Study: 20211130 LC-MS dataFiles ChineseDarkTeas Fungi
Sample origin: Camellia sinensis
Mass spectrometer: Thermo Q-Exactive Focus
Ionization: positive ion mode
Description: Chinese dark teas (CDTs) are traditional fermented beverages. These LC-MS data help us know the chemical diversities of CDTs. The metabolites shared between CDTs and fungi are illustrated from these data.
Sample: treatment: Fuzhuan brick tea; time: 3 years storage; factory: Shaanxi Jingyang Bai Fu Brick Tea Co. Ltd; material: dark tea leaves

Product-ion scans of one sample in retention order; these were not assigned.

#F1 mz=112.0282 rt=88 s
 Product m/z         Int.
=========================
     56.9652           28
     66.0048            6
     75.0098           44
     84.0152          100
     93.0205           43

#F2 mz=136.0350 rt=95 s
 Product m/z         Int.
=========================
     60.9869            7
     78.9972           10
     80.9930            7
     97.0078           14
     99.0035           19
    104.0088            8
    113.0190           40
    122.0195          100
    136.0351           29

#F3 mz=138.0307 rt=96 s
 Product m/z         Int.
=========================
     97.0079           12
     99.0034            7
    113.0191            4
    115.0148           36
    122.0194           15
    124.0151          100
    133.0253           15
    136.0350           10

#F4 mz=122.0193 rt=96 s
 Product m/z         Int.
=========================
     55.9681            1
     60.9869            6
     67.0659            2
     78.9972           14
     80.9928            3
     83.0348            1
     97.0078           19
     99.0033           10
    122.0194          100

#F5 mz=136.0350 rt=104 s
 Product m/z         Int.
=========================
     78.9972            5
     80.9926            4
     97.0078           21
     99.0034           26
    104.0086            5
    111.0236            4
    113.0191           39
    122.0194          100
    136.0351           27

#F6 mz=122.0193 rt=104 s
 Product m/z         Int.
=========================
     60.9868            3
     78.9971            8
     80.9926            3
     97.0078           31
     99.0034           12
    104.0086            3
    122.0194          100

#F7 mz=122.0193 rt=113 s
 Product m/z         Int.
=========================
     60.9868            3
     78.9971            9
     80.9927            3
     97.0078           30
     99.0034           11
    104.0087            4
    122.0194          100

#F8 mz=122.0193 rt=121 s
 Product m/z         Int.
=========================
     60.9868            3
     78.9971            9
     80.9927            3
     97.0078           30
     99.0034           13
    104.0087            3
    122.0194          100

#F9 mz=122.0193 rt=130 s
 Product m/z         Int.
=========================
     60.9868            3
     78.9972            8
     80.9927            3
     97.0078           30
     99.0034           13
    104.0086            3
    122.0194          100

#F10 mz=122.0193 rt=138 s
 Product m/z         Int.
=========================
     60.9868            4
     78.9972            9
     80.9927            3
     97.0078           28
     99.0034           12
    104.0085            5
    122.0194          100

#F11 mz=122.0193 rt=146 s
 Product m/z         Int.
=========================
     60.9868            3
     78.9972            8
     80.9926            3
     97.0078           30
     99.0034           12
    104.0086            4
    122.0194          100

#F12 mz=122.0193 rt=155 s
 Product m/z         Int.
=========================
     60.9868            3
     78.9971            9
     80.9926            3
     97.0078           30
     99.0034           12
    104.0086            4
    122.0194          100

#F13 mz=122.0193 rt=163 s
 Product m/z         Int.
=========================
     60.9868            3
     78.9972            8
     80.9927            3
     97.0078           29
     99.0034           11
    104.0085            3
    122.0194          100

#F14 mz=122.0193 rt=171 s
 Product m/z         Int.
=========================
     60.9868            3
     78.9972            8
     80.9928            2
     97.0078           30
     99.0034           12
    104.0084            4
    122.0195          100

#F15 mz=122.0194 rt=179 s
 Product m/z         Int.
=========================
     60.9868            3
     78.9972            8
     80.9926            3
     97.0078           30
     99.0034           11
    104.0087            3
    122.0195          100

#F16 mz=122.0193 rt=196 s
 Product m/z         Int.
=========================
     60.9868            2
     78.9972            7
     80.9926            3
     97.0078           30
     99.0034           11
    104.0086            3
    122.0194          100

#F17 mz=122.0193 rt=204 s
 Product m/z         Int.
=========================
     60.9868            3
     78.9972            9
     80.9928            3
     97.0078           30
     99.0035           12
    104.0086            4
    122.0194          100

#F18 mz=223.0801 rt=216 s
 Product m/z         Int.
=========================
     86.8990            3
    146.8514            4
    176.9808           40
    199.9965           27
    223.0805          100

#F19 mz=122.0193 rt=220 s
 Product m/z         Int.
=========================
     60.9868            4
     78.9972            8
     80.9927            2
     97.0078           31
     99.0034           11
    104.0084            3
    122.0194          100

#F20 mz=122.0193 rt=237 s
 Product m/z         Int.
=========================
     60.9869            3
     78.9972            8
     80.9927            3
     97.0078           31
     99.0034           12
    104.0085            4
    122.0194          100

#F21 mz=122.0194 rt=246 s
 Product m/z         Int.
=========================
     60.9868            3
     78.9972            8
     80.9928            2
     97.0078           31
     99.0035           12
    104.0088            3
    122.0195          100

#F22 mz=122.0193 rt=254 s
 Product m/z         Int.
=========================
     60.9868            2
     78.9972            7
     79.0180            1
     80.9927            3
     97.0078           32
     99.0034           12
    104.0086            4
    122.0195          100

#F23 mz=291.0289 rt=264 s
 Product m/z         Int.
=========================
     56.9651           38
    164.9854            8
    182.9970            9
    201.0083           30
    219.0184            7
    226.9871            8
    244.9972          100
    263.0072           84
    268.0130           26
    272.9930            7

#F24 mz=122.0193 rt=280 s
 Product m/z         Int.
=========================
     56.9653            4
     60.9869            3
     78.9971            8
     79.0180            8
     80.9927            3
     88.0234            3
     97.0078           34
     99.0035           13
    104.0089            3
    122.0195          100

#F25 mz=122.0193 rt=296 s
 Product m/z         Int.
=========================
     56.9651            7
     59.9959            2
     60.9870            6
     78.9972           12
     79.0179            9
     97.0078           24
     99.0031           11
    122.0194          100

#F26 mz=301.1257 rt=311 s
 Product m/z         Int.
=========================
     54.9142            6
     56.0084            8
    181.0490            8
    192.1393            7
    235.0596           11
    301.1247          100

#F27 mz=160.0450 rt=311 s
 Product m/z         Int.
=========================
     56.9427           25
     56.9652           52
    106.0290            8
    113.9642           47
    119.0184           10
    128.0240           40
    135.0665           10
    137.0290          100
    138.0669           10
    146.0344           38

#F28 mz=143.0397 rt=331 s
 Product m/z         Int.
=========================
     56.9652           32
     60.9868            4
     70.0127           30
     78.9973           18
     79.0181          100
     85.0763            4
     88.0233           39
     97.0078           26
    114.1152           12
    120.0239           71

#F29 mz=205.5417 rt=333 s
 Product m/z         Int.
=========================
     56.9652          100
    139.0391           24
    144.9808           13
    162.9924           43
    163.0390           23
    165.0550           24
    176.0232           40
    181.0025           10
    185.0286          100
    194.0341           91

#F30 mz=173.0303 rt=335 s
 Product m/z         Int.
=========================
     97.0078            7
     99.0034           31
    104.0086            6
    122.0195           82
    132.0039           21
    149.9789            4
    150.0144          100

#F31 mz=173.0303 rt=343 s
 Product m/z         Int.
=========================
     80.9930            6
     97.0078            8
     99.0035           33
    104.0086            6
    122.0195           80
    132.0038           23
    150.0145          100

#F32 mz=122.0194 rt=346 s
 Product m/z         Int.
=========================
     56.9652           15
     60.9868            3
     70.0127            7
     78.9972            6
     79.0180           25
     88.0234           13
     97.0078           38
     99.0034           12
    104.0087            4
    122.0194          100

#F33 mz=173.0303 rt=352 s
 Product m/z         Int.
=========================
     97.0077            8
     99.0035           36
    104.0088            5
    122.0195           87
    132.0037           19
    149.9781            4
    150.0144          100

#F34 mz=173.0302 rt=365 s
 Product m/z         Int.
=========================
     78.9971            5
     80.9929            6
     99.0033           25
    104.0087            5
    122.0195           73
    132.0036           23
    150.0144          100

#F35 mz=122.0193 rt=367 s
 Product m/z         Int.
=========================
     56.9652           15
     60.9868            5
     68.0261            2
     78.9971           15
     79.0181           22
     80.9931            3
     88.0233           14
     97.0078           20
     99.0033            4
    122.0194          100

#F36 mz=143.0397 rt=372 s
 Product m/z         Int.
=========================
     56.9652           31
     70.0127           22
     78.9972           11
     79.0180          100
     88.0233           39
     97.0078           39
    102.0132            7
    102.0223            6
    114.1155           13
    120.0238           75

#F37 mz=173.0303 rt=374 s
 Product m/z         Int.
=========================
     80.9929            5
     97.0077            9
     99.0034           29
    104.0087            6
    122.0194           79
    132.0037           22
    150.0144          100

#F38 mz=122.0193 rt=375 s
 Product m/z         Int.
=========================
     56.9652           21
     70.0127            7
     78.9972            7
     79.0180           34
     80.9929            2
     88.0233           16
     97.0078           33
     99.0034           15
    104.0088            3
    122.0194          100

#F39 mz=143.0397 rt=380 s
 Product m/z         Int.
=========================
     56.9652           30
     60.9580            6
     70.0127           26
     78.9973           11
     79.0180          100
     88.0233           40
     97.0078           37
    102.0130            6
    114.1153           13
    120.0238           73

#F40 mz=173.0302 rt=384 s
 Product m/z         Int.
=========================
     80.9929            5
     97.0079            8
     99.0035           32
    104.0087            5
    122.0194           76
    132.0038           19
    150.0143          100

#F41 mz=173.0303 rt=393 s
 Product m/z         Int.
=========================
     97.0077            7
     99.0035           34
    104.0085            6
    122.0195           84
    132.0038           21
    150.0144          100

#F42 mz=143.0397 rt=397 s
 Product m/z         Int.
=========================
     56.9652           32
     70.0128           25
     78.9971            9
     79.0180          100
     88.0233           42
     97.0078           38
    102.0132            6
    102.0220            5
    114.1156           11
    120.0238           69

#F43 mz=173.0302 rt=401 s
 Product m/z         Int.
=========================
     80.9931            4
     97.0077            8
     99.0034           28
    104.0086            6
    122.0194           81
    132.0036           22
    150.0143          100

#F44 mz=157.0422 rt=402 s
 Product m/z         Int.
=========================
     56.9653            5
     92.0573            9
    119.0687           52
    120.0766           98
    157.0426          100

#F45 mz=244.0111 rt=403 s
 Product m/z         Int.
=========================
     73.0857            4
    110.0026            4
    120.0764            8
    156.0388           16
    157.0423           27
    203.0479           16
    244.0114          100

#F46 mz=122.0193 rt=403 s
 Product m/z         Int.
=========================
     56.9652           22
     60.9867            4
     70.0128            4
     78.9972           14
     79.0182           34
     80.9928            4
     88.0233           20
     91.0086            3
     97.0078           19
    122.0195          100

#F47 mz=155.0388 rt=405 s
 Product m/z         Int.
=========================
     72.9374           14
     90.9480            6
     92.0578            5
    113.9642           12
    119.0687           45
    120.0766          100

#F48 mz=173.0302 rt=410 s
 Product m/z         Int.
=========================
     80.9928            5
     99.0033           19
    104.0089            8
    122.0194           77
    132.0036           27
    150.0143          100

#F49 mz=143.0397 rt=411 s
 Product m/z         Int.
=========================
     56.9653           30
     70.0127           40
     78.9973           21
     79.0181          100
     88.0234           37
     97.0078           23
    102.0123            4
    114.1151            5
    120.0238           60

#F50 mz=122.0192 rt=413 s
 Product m/z         Int.
=========================
     56.9652           23
     70.0127            7
     78.9972            7
     79.0180           30
     80.9930            4
     88.0233           16
     97.0078           37
     99.0035           12
    104.0085            4
    122.0194          100

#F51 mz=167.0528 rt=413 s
 Product m/z         Int.
=========================
     56.9652           14
     84.9598          100
    102.9704           11
    135.0316            5
    144.0369            9

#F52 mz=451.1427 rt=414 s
 Product m/z         Int.
=========================
    124.8467            3
    172.8629            3
    186.0616            3
    200.0417            4
    239.0533            3
    257.0623           62
    275.0741           24
    451.1435          100

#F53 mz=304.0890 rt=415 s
 Product m/z         Int.
=========================
    195.0873            8
    235.0677            5
    253.0783           32
    263.0630            7
    271.0888           46
    281.0731          100
    299.0842           29

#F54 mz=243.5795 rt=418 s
 Product m/z         Int.
=========================
     56.9652           13
    144.0370            9
    214.0624           17
    223.0657           18
    232.0720          100
    241.0768           25

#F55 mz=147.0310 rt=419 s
 Product m/z         Int.
=========================
     97.0079           11
     99.0035            4
    124.0152          100
    142.0258           19
    147.0311            5

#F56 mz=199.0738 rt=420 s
 Product m/z         Int.
=========================
     56.9653          100
     74.9758           12
     92.9857           10
    111.0557           22
    135.0317           48
    142.0693           10
    144.0368           46
    153.0430           17
    193.2176           11
    195.0880           72

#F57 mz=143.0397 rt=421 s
 Product m/z         Int.
=========================
     56.9653           44
     60.9869            7
     61.0078            7
     70.0127           30
     78.9972           30
     79.0181           96
     88.0234           46
     97.0077           31
    114.1153           10
    120.0238          100

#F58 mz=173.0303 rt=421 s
 Product m/z         Int.
=========================
     75.0367            4
     80.9931            5
     84.9822            4
     97.0070            4
     99.0035           26
    104.0086           10
    122.0194           85
    132.0034           30
    150.0143          100
    170.1478            5

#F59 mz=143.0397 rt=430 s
 Product m/z         Int.
=========================
     56.9652           34
     60.9582            5
     70.0128           27
     78.9972           11
     79.0180          100
     88.0233           42
     97.0078           38
    102.0221            6
    114.1153           13
    120.0238           75

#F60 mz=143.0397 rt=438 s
 Product m/z         Int.
=========================
     56.9652           34
     60.9581            5
     70.0127           32
     78.9972           11
     79.0180          100
     88.0233           42
     97.0078           35
    102.0219            5
    114.1155           13
    120.0238           72

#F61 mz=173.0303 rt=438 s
 Product m/z         Int.
=========================
     80.9931            4
     97.0079            9
     99.0034           31
    104.0088            5
    122.0194           77
    132.0036           21
    149.9792            5
    150.0144          100

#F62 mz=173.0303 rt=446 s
 Product m/z         Int.
=========================
     80.9930            5
     97.0077            7
     99.0034           32
    104.0087            5
    122.0194           76
    126.9984            4
    132.0038           16
    150.0144          100

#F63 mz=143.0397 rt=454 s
 Product m/z         Int.
=========================
     56.9652           30
     60.9580            5
     70.0127           25
     78.9972            9
     79.0180          100
     85.0763            5
     88.0233           38
     97.0078           34
    114.1154            9
    120.0238           66

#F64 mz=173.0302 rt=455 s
 Product m/z         Int.
=========================
     80.9928            8
     99.0035           32
    104.0086           10
    113.0816            4
    122.0194           97
    132.0036           27
    150.0144          100

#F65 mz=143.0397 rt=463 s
 Product m/z         Int.
=========================
     56.9652           29
     70.0127           27
     78.9973           11
     79.0180          100
     88.0233           42
     97.0078           35
    100.1120            5
    102.0222            5
    114.1154           10
    120.0238           70

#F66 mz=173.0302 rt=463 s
 Product m/z         Int.
=========================
     80.9930            4
     97.0079            8
     99.0034           30
    104.0084            6
    122.0194           75
    132.0038           23
    149.9792            5
    150.0144          100
    173.0303            4

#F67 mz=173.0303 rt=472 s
 Product m/z         Int.
=========================
     80.9930            7
     99.0034           32
    104.0084            7
    122.0195           73
    132.0039           27
    149.9393            4
    150.0144          100

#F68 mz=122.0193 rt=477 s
 Product m/z         Int.
=========================
     56.9652           26
     60.9868            5
     78.9970           13
     79.0179           40
     80.9928            3
     88.0233           17
     97.0077           22
     99.0034            7
    114.0274            3
    122.0195          100

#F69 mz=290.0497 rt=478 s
 Product m/z         Int.
=========================
     56.9652           17
    139.0392          100
    140.0427           38
    153.0184           16
    163.0393            9
    182.9964            5
    244.9970           36
    263.0070           27
    268.0122            8

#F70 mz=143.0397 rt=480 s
 Product m/z         Int.
=========================
     56.9652           40
     60.9868            7
     70.0127           27
     78.9971           30
     79.0180          100
     88.0233           35
     97.0078           38
    114.1152           26
    120.0238           87
    138.0597            7

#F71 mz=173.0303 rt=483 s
 Product m/z         Int.
=========================
     80.9929            5
     97.0077            7
     99.0035           34
    104.0087            7
    122.0194           75
    132.0037           21
    150.0144          100

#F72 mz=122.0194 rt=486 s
 Product m/z         Int.
=========================
     56.9652           20
     60.9869            4
     70.0128            7
     78.9970            7
     79.0181           39
     88.0232           13
     97.0079           22
     99.0033           13
    104.0088            4
    122.0195          100

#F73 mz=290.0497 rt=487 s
 Product m/z         Int.
=========================
     56.9652           16
    139.0391          100
    140.0424           31
    153.0183           20
    163.0395           11
    182.9966            7
    201.0076            7
    244.9971           43
    263.0076           28
    268.0132           11

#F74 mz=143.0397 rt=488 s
 Product m/z         Int.
=========================
     56.9652           30
     61.0074            5
     70.0127           28
     78.9972            9
     79.0180          100
     88.0233           40
     97.0078           28
    102.0130            6
    114.1154           10
    120.0238           60

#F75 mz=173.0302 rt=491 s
 Product m/z         Int.
=========================
     97.0079            5
     99.0034           26
    104.0088            5
    122.0194           74
    126.9982            4
    132.0038           19
    150.0143          100

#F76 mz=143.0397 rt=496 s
 Product m/z         Int.
=========================
     56.9652           36
     60.9581            6
     61.0075            5
     70.0127           25
     78.9971            9
     79.0180          100
     88.0233           44
     97.0078           29
    114.1154           11
    120.0238           64

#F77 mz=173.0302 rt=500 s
 Product m/z         Int.
=========================
     80.9929            6
     97.0079            7
     99.0034           33
    104.0086            6
    122.0194           76
    132.0037           18
    150.0144          100

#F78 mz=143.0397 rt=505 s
 Product m/z         Int.
=========================
     56.9652           36
     61.0075            6
     70.0127           29
     78.9971            8
     79.0180          100
     88.0233           41
     97.0078           35
    102.0224            5
    114.1152           11
    120.0238           68

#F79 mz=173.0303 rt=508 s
 Product m/z         Int.
=========================
     97.0078            7
     99.0034           27
    104.0087            6
    122.0194           73
    132.0036           19
    150.0143          100

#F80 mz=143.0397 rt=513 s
 Product m/z         Int.
=========================
     56.9652           35
     61.0075            7
     70.0127           28
     78.9972            8
     79.0180          100
     88.0234           42
     97.0078           33
    102.0133            6
    114.1153           10
    120.0238           68

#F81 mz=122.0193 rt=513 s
 Product m/z         Int.
=========================
     56.9652           23
     60.9868            5
     70.0127            3
     78.9973           12
     79.0179           28
     80.9927            4
     88.0233           13
     97.0077           17
     99.0033           12
    122.0194          100

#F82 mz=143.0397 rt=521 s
 Product m/z         Int.
=========================
     56.9652           35
     70.0127           27
     78.9971            9
     79.0181          100
     88.0234           43
     97.0079           32
    100.1122            4
    102.0131            5
    114.1154           10
    120.0239           69

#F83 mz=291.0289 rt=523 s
 Product m/z         Int.
=========================
     56.9652           52
    113.0003            5
    139.0390           10
    164.9866            5
    182.9965           27
    201.0076           34
    226.9858           10
    244.9968          100
    263.0077           68
    268.0130           17

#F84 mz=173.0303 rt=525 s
 Product m/z         Int.
=========================
     80.9929            4
     97.0079            7
     99.0034           35
    104.0090            5
    122.0195           74
    132.0038           19
    150.0144          100

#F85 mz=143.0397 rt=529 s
 Product m/z         Int.
=========================
     56.9652           29
     70.0127           22
     78.9973            8
     79.0181          100
     88.0234           32
     97.0078           29
    102.0130            5
    102.0216            5
    114.1153            8
    120.0238           54

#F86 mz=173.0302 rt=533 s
 Product m/z         Int.
=========================
     80.9930            4
     97.0078            8
     99.0034           29
    104.0084            5
    122.0194           72
    132.0037           18
    150.0144          100

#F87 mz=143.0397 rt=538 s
 Product m/z         Int.
=========================
     56.9652           34
     60.9581            5
     70.0127           27
     78.9973            9
     79.0180          100
     88.0233           44
     97.0078           33
    102.0130            4
    114.1153            9
    120.0238           68

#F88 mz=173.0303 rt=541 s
 Product m/z         Int.
=========================
     97.0076            7
     99.0034           30
    104.0085            6
    122.0194           74
    132.0038           19
    150.0143          100

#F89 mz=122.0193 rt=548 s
 Product m/z         Int.
=========================
     56.9652           29
     60.9869            3
     70.0126            9
     78.9973           10
     79.0181           38
     88.0233           20
     97.0078           34
     99.0035           11
    104.0089            3
    122.0195          100

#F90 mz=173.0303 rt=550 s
 Product m/z         Int.
=========================
     80.9930            5
     97.0078            7
     99.0035           33
    104.0088            6
    122.0194           84
    132.0038           20
    150.0144          100

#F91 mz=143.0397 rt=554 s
 Product m/z         Int.
=========================
     56.9652           33
     60.9580            5
     70.0127           33
     78.9971            8
     79.0180          100
     88.0233           49
     97.0078           30
    102.0131            5
    114.1154            8
    120.0238           58

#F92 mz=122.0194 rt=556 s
 Product m/z         Int.
=========================
     56.9652           25
     70.0127            8
     78.9973            6
     79.0181           33
     80.9931            3
     88.0234           14
     97.0078           35
     99.0035           13
    104.0089            3
    122.0195          100

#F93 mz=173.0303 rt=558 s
 Product m/z         Int.
=========================
     80.9928            6
     97.0077            7
     99.0035           30
    104.0087            6
    122.0195           74
    132.0039           20
    150.0145          100

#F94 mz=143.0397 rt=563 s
 Product m/z         Int.
=========================
     56.9652           31
     70.0127           27
     78.9972            7
     79.0180          100
     88.0233           37
     97.0078           25
    102.0132            4
    114.1152            8
    120.0238           51

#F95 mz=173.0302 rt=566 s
 Product m/z         Int.
=========================
     80.9929            4
     97.0077            8
     99.0035           29
    104.0087            5
    122.0194           75
    132.0037           20
    150.0144          100

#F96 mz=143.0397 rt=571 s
 Product m/z         Int.
=========================
     56.9652           36
     61.0075            5
     70.0128           23
     78.9972           10
     79.0180          100
     88.0233           44
     97.0078           35
    102.0129            5
    114.1155           12
    120.0238           64

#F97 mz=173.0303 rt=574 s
 Product m/z         Int.
=========================
     80.9930            5
     97.0078            7
     99.0035           32
    104.0086            7
    122.0194           80
    132.0036           21
    150.0144          100

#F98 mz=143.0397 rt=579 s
 Product m/z         Int.
=========================
     56.9652           33
     60.9580            5
     70.0127           24
     78.9972            8
     79.0180          100
     88.0233           43
     97.0078           36
    102.0132            6
    114.1153           10
    120.0238           67

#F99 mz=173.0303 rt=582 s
 Product m/z         Int.
=========================
     97.0078            8
     99.0035           29
    104.0090            5
    122.0195           75
    132.0037           20
    150.0145          100

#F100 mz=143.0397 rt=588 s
 Product m/z         Int.
=========================
     56.9652           35
     61.0075            5
     70.0127           25
     78.9972            8
     79.0181          100
     88.0234           51
     97.0079           30
    102.0220            4
    114.1155           10
    120.0239           64
